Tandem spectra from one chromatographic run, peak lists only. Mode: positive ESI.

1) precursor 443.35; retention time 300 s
strong (>30%): 81.0707 95.0863 109.1019 123.1174 137.1330
medium (5-30%): 107.0863 121.1018 133.1018 135.1174 159.1176

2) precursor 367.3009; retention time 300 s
strong (>30%): 81.0707 95.0863 107.0862 119.0861 121.1018 135.1174 149.1331 159.1174 177.1280 191.1800

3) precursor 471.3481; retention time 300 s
strong (>30%): 95.0862 109.1018 133.1017 145.1016 147.1172 159.1173 161.1329 173.1329 187.1487 205.1592

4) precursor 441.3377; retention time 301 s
strong (>30%): 81.0706 95.0861 107.0860 109.1015 119.0860 121.1015 133.1013 135.1172 159.1171 161.1325

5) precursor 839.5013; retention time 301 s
strong (>30%): 518.2959 839.5012
medium (5-30%): 519.2977 573.3387 601.3317 632.3759 645.3950 712.4374 811.5062 812.5079

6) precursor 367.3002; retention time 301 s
strong (>30%): 81.0707 93.0707 95.0863 107.0863 121.1019 135.1174 149.1331 159.1174 177.1281 191.1802

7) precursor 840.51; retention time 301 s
strong (>30%): 518.2971 840.5060
medium (5-30%): 519.2996 573.3391 601.3321 632.3768 633.3784 645.3978 811.5073 812.5115

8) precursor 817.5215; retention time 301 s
strong (>30%): 100.1129
medium (5-30%): 256.1666 308.1979 336.1928 407.2673
weak (<5%): 128.1077

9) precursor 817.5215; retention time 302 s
strong (>30%): 100.1127
medium (5-30%): 101.1159 256.1660 308.1974 336.1917 407.2663
weak (<5%): 128.1073

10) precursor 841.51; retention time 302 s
strong (>30%): 518.2959 519.2990 633.3792 812.5101 841.5076
medium (5-30%): 520.3015 602.3356 646.3984 713.4421 813.5108

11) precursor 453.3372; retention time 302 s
strong (>30%): 159.1173 173.1329 233.1543
medium (5-30%): 119.0861 121.1017 133.1016 145.1017 187.1487 201.1643 247.1699

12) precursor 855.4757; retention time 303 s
strong (>30%): 855.4761
medium (5-30%): 534.2708 617.3105 661.3697 827.4817
weak (<5%): 480.9454 643.3565 649.3542 728.4142 828.4774

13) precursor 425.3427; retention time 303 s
strong (>30%): 81.0705 95.0862 107.0861 109.1018 119.0861 121.1017 133.1017 135.1172 147.1173 159.1171

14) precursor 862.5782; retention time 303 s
strong (>30%): 100.1126
medium (5-30%): 256.1657 308.1970 336.1913 407.2657 435.2585

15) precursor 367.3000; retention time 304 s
strong (>30%): 81.0705 93.0704 95.0861 119.0859 121.1016 135.1171 149.1328 159.1170 177.1276 191.1796

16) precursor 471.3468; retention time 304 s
strong (>30%): 64.0583 95.0862 119.0858 121.1016 133.1015 147.1170 159.1170 161.1329 173.1330 187.1486

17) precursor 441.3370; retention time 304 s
strong (>30%): 81.0706 95.0862 107.0861 109.1017 121.1016 147.1172 187.1122 381.2792 397.3108 441.3380

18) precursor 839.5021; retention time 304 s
strong (>30%): 518.2965 839.5002
medium (5-30%): 64.0209 519.3002 573.3354 601.3317 632.3745 645.3966 712.4368 811.5054

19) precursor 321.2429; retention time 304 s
strong (>30%): 67.0550 79.0548 81.0705 93.0705 95.0861 107.0859 121.1016 133.1015 135.1170 261.2215

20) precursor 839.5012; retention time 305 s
strong (>30%): 518.2951 519.2991 632.3748 812.5110 839.5001
medium (5-30%): 573.3378 601.3322 602.3348 633.3773 811.5062

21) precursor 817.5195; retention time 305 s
strong (>30%): 100.1125
medium (5-30%): 63.9437 256.1656 308.1967 336.1920 407.2657
weak (<5%): 435.2577

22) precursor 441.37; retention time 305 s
strong (>30%): 81.0704 95.0860 107.0858 109.1015 121.1014 123.1170 135.1169 137.1326
medium (5-30%): 133.1013 145.1013

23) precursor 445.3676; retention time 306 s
strong (>30%): 81.0704 95.0859 107.0859 109.1015 119.0857 121.1014 135.1169 161.1324 189.1636 191.1793

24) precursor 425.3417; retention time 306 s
strong (>30%): 81.0705 95.0860 107.0859 109.1016 121.1015 133.1014 135.1170 137.1326 159.1170 191.1796

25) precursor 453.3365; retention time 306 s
strong (>30%): 95.0860 107.0860 109.1017 121.1015 133.1014 135.0807 159.1169 173.1326 187.1486 233.1537

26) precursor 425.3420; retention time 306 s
strong (>30%): 81.0705 95.0860 107.0859 121.1014 133.1015 135.1169 147.1170 159.1170 161.1327 191.1796

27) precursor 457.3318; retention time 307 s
strong (>30%): 81.0705 95.0860 107.0859 109.1015 121.1015 135.1169 149.0963 149.1326 181.0860 191.1796

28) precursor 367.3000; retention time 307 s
strong (>30%): 93.0705 95.0862 107.0860 119.0860 121.1015 135.1172 149.1328 159.1171 177.1277 191.1797

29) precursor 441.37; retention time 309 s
strong (>30%): 81.0706 95.0862 107.0861 109.1018 121.1016 123.1173 135.1171 137.1328 147.1171 161.1327

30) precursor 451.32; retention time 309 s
strong (>30%): 95.0862 107.0861 119.0861 133.1015 135.0808 145.1015 159.1172 173.1327 185.1331 203.1432

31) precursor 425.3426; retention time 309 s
strong (>30%): 95.0861 109.1016 121.1016 205.1591 425.3423
medium (5-30%): 107.0861 119.0860 133.1015 135.1171 147.1171

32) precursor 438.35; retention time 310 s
strong (>30%): 81.0705 95.0860 107.0859 109.1015 121.1015 133.1013 135.1170 147.1170 161.1326 175.1483

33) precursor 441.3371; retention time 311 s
strong (>30%): 81.0705 95.0861 107.0861 109.1017 121.1017 123.1172 135.1171 137.1328
medium (5-30%): 119.0858 159.1172

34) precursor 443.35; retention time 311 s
strong (>30%): 81.0705 95.0860 97.0653 109.1016 121.1015 135.1170 191.1796 425.3417 443.3525
medium (5-30%): 107.0860

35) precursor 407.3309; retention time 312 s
strong (>30%): 95.0859 107.0858 109.1014 121.1013 135.1168 147.1168 159.1168 161.1324 175.1480 191.1792

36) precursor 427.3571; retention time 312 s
strong (>30%): 81.0704 95.0860 107.0859 109.1015 121.1014 123.1171 135.1170 137.1326 149.1326 205.1589

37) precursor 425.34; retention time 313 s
strong (>30%): 81.0704 95.0860 107.0859 109.1015 121.1015 135.1169 147.1169 159.1168 173.1323 191.1795

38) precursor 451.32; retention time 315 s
strong (>30%): 64.0700 95.0859 107.0860 109.1014 121.1014 133.1012 145.1011 147.1169 159.1171 185.1329

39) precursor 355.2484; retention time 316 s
strong (>30%): 67.0549 69.0705 81.0705 93.0704 95.0860 109.1016 121.1015 135.1170 137.0962 139.1118

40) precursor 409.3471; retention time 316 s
strong (>30%): 81.0704 95.0859 109.1015 123.1169 137.1324
medium (5-30%): 69.0705 107.0858 121.1013 161.1326 187.1481

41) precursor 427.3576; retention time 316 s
strong (>30%): 81.0704 95.0859 97.0651 107.0858 109.1013 121.1015 123.1168 135.1169 137.1324 149.1322

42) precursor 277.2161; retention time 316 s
strong (>30%): 79.0548 81.0704 93.0703 95.0859 107.0858 121.1014 135.1169
medium (5-30%): 67.0549 149.1324 277.2165

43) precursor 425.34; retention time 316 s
strong (>30%): 81.0704 95.0859 107.0858 109.1014 121.1014 135.1169 147.1168 159.1167 161.1326 173.1325

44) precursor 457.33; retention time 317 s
strong (>30%): 81.0704 95.0859 107.0858 109.1014 121.1014 133.1014 135.1171 159.1169 191.1793 411.3260

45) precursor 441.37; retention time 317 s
strong (>30%): 81.0704 95.0860 107.0859 109.1015 121.1015 133.1013 135.1170 137.1326 203.1430 423.3244

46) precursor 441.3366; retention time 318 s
strong (>30%): 81.0704 95.0859 107.0858 109.1015 121.1013 135.1168 137.1325
medium (5-30%): 69.0705 123.1169 203.1425

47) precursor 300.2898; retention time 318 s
strong (>30%): 58.0659 104.0710 300.2897
medium (5-30%): 57.0706 71.0862 85.1017
weak (<5%): 64.0666

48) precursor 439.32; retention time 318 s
strong (>30%): 81.0704 95.0860 107.0859 109.1015 119.0858 121.1014 133.1013 147.1169 159.1168 161.1325

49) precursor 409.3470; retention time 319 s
strong (>30%): 81.0705 95.0860 109.1016 123.1171 137.1326
medium (5-30%): 69.0706 107.0860 121.1015 135.1170 161.1323

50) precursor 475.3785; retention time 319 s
strong (>30%): 95.0860 107.0859 109.1015 121.1013 123.1171 133.1014 135.1169 147.1169 153.0548 217.1589

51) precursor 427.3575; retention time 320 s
strong (>30%): 81.0705 95.0861 99.0446 109.1016 123.1171 137.1327
medium (5-30%): 107.0860 121.1016 135.1170 149.1326

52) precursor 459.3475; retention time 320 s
strong (>30%): 95.0861 121.1015 135.1170 191.1797 423.3260 459.3473
medium (5-30%): 107.0860 109.1016 147.1171 149.1328

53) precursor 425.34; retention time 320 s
strong (>30%): 81.0705 95.0861 107.0861 109.1017 119.0860 121.1016 133.1015 135.1171 147.1171 161.1326

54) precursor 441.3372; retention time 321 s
strong (>30%): 81.0704 95.0860 107.0859 109.1015 121.1015 133.1013 135.1170 137.1326 147.1169 149.1324

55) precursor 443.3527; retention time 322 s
strong (>30%): 95.0861 97.0654 107.0861 109.1017 121.1015 135.1171 191.1798 425.3421 443.3531
medium (5-30%): 81.0705

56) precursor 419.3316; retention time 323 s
strong (>30%): 95.0860 107.0860 109.1015 119.0858 121.1014 133.1013 159.1171 199.1483 213.1638 419.3311

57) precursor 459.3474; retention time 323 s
strong (>30%): 64.0172 95.0859 109.1015 121.1014 135.1169 191.1795 423.3257 459.3464
medium (5-30%): 107.0860 189.1633

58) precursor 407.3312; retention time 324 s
strong (>30%): 95.0860 107.0859 109.1015 121.1015 133.1013 147.1170 173.1329 187.1481 201.1639 407.3310

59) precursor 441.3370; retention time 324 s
strong (>30%): 81.0705 95.0861 107.0860 109.1017 121.1015 133.1015 135.1170 147.1170 159.1170 173.1325

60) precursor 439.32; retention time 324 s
strong (>30%): 64.0362 95.0860 107.0860 109.1017 119.0858 121.1017 133.1012 145.1015 147.1169 173.1326

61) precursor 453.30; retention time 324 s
strong (>30%): 95.0860 107.0860 109.1015 119.0859 121.1014 133.1015 135.0807 159.1171 173.1327 257.1900

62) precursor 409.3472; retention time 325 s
strong (>30%): 81.0705 95.0861 107.0859 109.1016 119.0859 121.1015 135.1171 149.1326 161.1326 163.1482

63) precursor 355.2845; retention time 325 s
strong (>30%): 55.0550 67.0549 69.0706 81.0705 83.0861 93.0704 95.0860 97.1017 109.1016
medium (5-30%): 57.0343

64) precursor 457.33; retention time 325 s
strong (>30%): 95.0861 107.0860 109.1016 119.0859 121.1014 133.1011 135.0805 135.1168 147.1169 161.1325

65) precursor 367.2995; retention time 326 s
strong (>30%): 81.0703 95.0858 121.1012 133.1011 135.1168 145.1010 149.1324 159.1167 177.1273 191.1791

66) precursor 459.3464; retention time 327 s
strong (>30%): 95.0859 107.0858 109.1013 121.1013 133.1012 135.1168 153.0546 191.1792 423.3258 459.3462

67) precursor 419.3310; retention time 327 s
strong (>30%): 95.0858 107.0857 121.1012 135.1169 145.1011 159.1167 191.1791 211.1479 215.1428 229.1586

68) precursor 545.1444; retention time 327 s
strong (>30%): 459.1072 471.1072 487.1022
medium (5-30%): 427.0809 429.0992 441.0979 445.0913 456.0829 460.1120 470.0993

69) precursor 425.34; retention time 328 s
strong (>30%): 81.0706 95.0862 107.0861 109.1018 121.1017 133.1016 135.1172 147.1171 161.1328 175.1483

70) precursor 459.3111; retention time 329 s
strong (>30%): 153.0549
medium (5-30%): 81.0706 95.0862 107.0861 109.1016 121.1015 133.1013 135.1172 147.1171 191.1798

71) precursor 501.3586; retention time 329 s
strong (>30%): 95.0861 97.1019 107.0860 109.1017 121.1016 125.0966 133.1013 147.1171 165.0912 193.1227

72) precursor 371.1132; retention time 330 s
strong (>30%): 107.0496 167.0704 217.0497
medium (5-30%): 79.0548 124.0522 125.0602 161.0598 268.2635 293.0809 299.0915

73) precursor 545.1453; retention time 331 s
strong (>30%): 445.0911 459.1072 471.1068 487.1023
medium (5-30%): 63.9728 427.0810 429.0994 456.0839 460.1120 470.0996

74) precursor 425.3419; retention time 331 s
strong (>30%): 81.0704 95.0860 107.0859 109.1015 121.1015 133.1013 135.1169 137.1326 147.1168 161.1324

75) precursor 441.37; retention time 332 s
strong (>30%): 81.0705 95.0860 107.0859 109.1015 119.0859 121.1015 133.1015 135.1172 147.1170 159.1169

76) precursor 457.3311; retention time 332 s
strong (>30%): 81.0704 95.0495 95.0860 107.0858 109.1015 111.0807 121.1013 135.1168 249.1482 457.3301

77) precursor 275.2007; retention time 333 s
strong (>30%): 67.0549 79.0548 93.0703 105.0702 107.0858 119.0858 133.1012 147.1169 149.0961 275.2007

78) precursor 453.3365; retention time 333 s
strong (>30%): 95.0859 107.0860 121.1014 133.1015 135.0806 145.1015 159.1170 161.1325 175.1120 203.1431

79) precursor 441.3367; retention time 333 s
strong (>30%): 81.0704 95.0860 107.0859 109.1016 121.1014 133.1014 135.1170 147.1170 159.1169 175.1483

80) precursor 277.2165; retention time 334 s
strong (>30%): 67.0549 93.0704 107.0859 121.1014 135.1170
medium (5-30%): 79.0548 81.0704 95.0860 149.1326 277.2166

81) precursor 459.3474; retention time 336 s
strong (>30%): 95.0862 107.0861 109.1017 119.0860 121.1016 135.1171 191.1799 423.3265 459.3478
medium (5-30%): 81.0706

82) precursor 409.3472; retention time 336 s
strong (>30%): 81.0705 95.0861 107.0860 109.1016 121.1015 133.1014 135.1171 137.1326 161.1327 187.1481

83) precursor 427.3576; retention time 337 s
strong (>30%): 81.0705 95.0860 107.0859 109.1015 121.1015 133.1014 135.1170 147.1170 159.1169 161.1326

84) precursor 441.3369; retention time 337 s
strong (>30%): 81.0706 95.0497 95.0860 107.0861 121.1016 133.1015 135.1171 159.1170 175.1485 201.1643

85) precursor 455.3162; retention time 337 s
strong (>30%): 81.0704 95.0861 107.0860 121.1015 133.1015 135.0807 149.0964 159.1167 175.1118 455.3160

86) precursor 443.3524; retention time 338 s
strong (>30%): 81.0705 95.0860 107.0860 109.1016 121.1014 133.1012 135.1169 147.1170 173.1325 177.1638

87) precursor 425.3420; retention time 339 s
strong (>30%): 81.0705 95.0861 107.0861 109.1017 119.0860 121.1015 133.1014 147.1169 161.1328 189.1644

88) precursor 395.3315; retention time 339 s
strong (>30%): 81.0705 95.0860 107.0860 109.1016 121.1015 135.1170 147.1170 161.1327 187.1483 191.1796

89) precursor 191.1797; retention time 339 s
strong (>30%): 95.0860 107.0859 121.1015 135.1170 191.1796
medium (5-30%): 69.0706 83.0861 93.0704 109.1016 149.1325

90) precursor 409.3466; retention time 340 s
strong (>30%): 69.0705 81.0704 95.0859 107.0858 109.1014 121.1014 123.1170 137.1325
medium (5-30%): 135.1168 187.1481

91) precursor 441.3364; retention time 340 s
strong (>30%): 81.0705 95.0860 107.0859 121.1014 133.1013 135.1170 145.1013 159.1167 175.1481 187.1483

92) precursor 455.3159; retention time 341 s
strong (>30%): 95.0862 149.0965 181.0865 395.2951
medium (5-30%): 81.0706 109.1017 119.0860 121.1016 161.1328 396.2982

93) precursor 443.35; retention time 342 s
strong (>30%): 81.0705 95.0860 107.0859 109.1016 121.1016 133.1012 135.1171 153.0548 175.1483 187.1482

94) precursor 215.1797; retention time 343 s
strong (>30%): 159.1170 215.1796
medium (5-30%): 105.0704 107.0860 119.0858 121.1015 131.0856 133.1014 145.1013 173.1327

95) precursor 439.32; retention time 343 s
strong (>30%): 81.0705 95.0860 107.0859 109.1016 121.1016 123.1170 135.1170 137.1326
medium (5-30%): 64.0756 147.1170

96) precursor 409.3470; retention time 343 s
strong (>30%): 81.0705 95.0860 107.0859 109.1016 121.1014 123.1171 135.1169 137.1327 149.1326 161.1326

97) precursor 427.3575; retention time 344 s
strong (>30%): 81.0705 95.0860 109.1015 121.1015 133.1014 135.1171 137.1325 147.1169 205.1590 427.3590

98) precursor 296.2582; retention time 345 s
strong (>30%): 67.0549 69.0705 81.0704 83.0860 93.0703 95.0859 107.0858 109.1015 135.1169 153.1273

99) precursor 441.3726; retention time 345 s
strong (>30%): 81.0706 95.0862 107.0861 109.1017 119.0860 121.1016 123.1171 135.1173 137.1328 159.1174

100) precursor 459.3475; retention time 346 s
strong (>30%): 95.0862 109.1018 121.1016 135.1171 191.1797 423.3263 459.3468
medium (5-30%): 81.0705 133.1015 149.1328

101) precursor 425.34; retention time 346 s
strong (>30%): 81.0705 95.0861 107.0861 109.1016 121.1015 133.1015 135.1170 137.1329 147.1171 161.1327

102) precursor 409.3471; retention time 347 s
strong (>30%): 81.0704 95.0859 107.0858 109.1015 121.1013 135.1168 145.1012 159.1167 189.1637 201.1637

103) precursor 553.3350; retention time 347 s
strong (>30%): 63.9231 553.3351
weak (<5%): 63.9262 95.0861 154.8875 211.0938 232.8765 345.2120 365.2317 436.8057

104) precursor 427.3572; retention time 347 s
strong (>30%): 81.0705 95.0860 107.0859 109.1016 121.1016 135.1169 145.1015 189.1639 191.1797 201.1639

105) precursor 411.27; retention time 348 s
strong (>30%): 67.0549 69.0706 81.0705 93.0704 95.0861 107.0860 109.1017 121.1015 133.1015 135.1171

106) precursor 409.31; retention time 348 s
strong (>30%): 95.0861 107.0861 109.1017 121.1016 133.1015 145.1015 147.1171 175.1484 201.1640 203.1798

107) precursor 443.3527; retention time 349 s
strong (>30%): 81.0706 95.0862 107.0861 109.1017 121.1016 133.1016 135.1173 137.1328 177.1642
medium (5-30%): 147.1171

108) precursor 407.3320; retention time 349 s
strong (>30%): 69.0707 81.0706 95.0861 107.0861 109.1017 121.1016 133.1016 145.1015 187.1486 201.1642

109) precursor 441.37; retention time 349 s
strong (>30%): 81.0705 95.0861 107.0860 109.1016 119.0859 121.1015 133.1014 135.1171 149.1326 229.1953

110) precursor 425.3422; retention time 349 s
strong (>30%): 81.0707 95.0863 107.0862 109.1018 119.0861 121.1017 133.1016 135.1174 147.1172 189.1644

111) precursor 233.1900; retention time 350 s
strong (>30%): 107.0860 119.0859 133.1013 145.1013 159.1170 173.1327 215.1796 233.1901
medium (5-30%): 95.0860 121.1014

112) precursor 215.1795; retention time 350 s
strong (>30%): 159.1170 215.1796
medium (5-30%): 81.0705 107.0859 119.0858 121.1015 131.0858 133.1014 145.1013 173.1327

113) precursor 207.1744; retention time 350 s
strong (>30%): 107.0859 133.1013 135.1170 147.1169 189.1638 207.1744
medium (5-30%): 81.0704 95.0860 119.0858 151.1119

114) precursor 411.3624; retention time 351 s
strong (>30%): 81.0704 95.0860 107.0859 109.1016 121.1014 135.1170 163.1481 177.1638 189.1639 203.1795

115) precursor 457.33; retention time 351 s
strong (>30%): 95.0860 107.0860 109.1016 119.0859 121.1015 147.1171 187.1483 421.3097 439.3204 457.3298

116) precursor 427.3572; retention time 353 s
strong (>30%): 69.0705 81.0704 95.0860 109.1015 137.1326
medium (5-30%): 107.0860 121.1014 123.1171 135.1169 149.1325

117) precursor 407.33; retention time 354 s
strong (>30%): 81.0704 95.0859 107.0858 109.1015 119.0857 121.1014 133.1012 135.1168 187.1481 201.1637

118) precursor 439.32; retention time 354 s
strong (>30%): 69.0705 95.0860 107.0858 109.1013 121.1015 159.1168 173.1326 201.1272 203.1429 421.3094

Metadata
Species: Euphorbiaceae
Mass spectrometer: Q-Exactive Plus
Preparation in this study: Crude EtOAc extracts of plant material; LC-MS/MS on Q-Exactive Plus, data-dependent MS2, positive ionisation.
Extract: ethyl acetate
Method: Q-Exactive Plus, ddMS2, positive mode
Material: plant crude extract
Setting: New Caledonia
Dataset: New Caledonian Euphorbiaceae part2
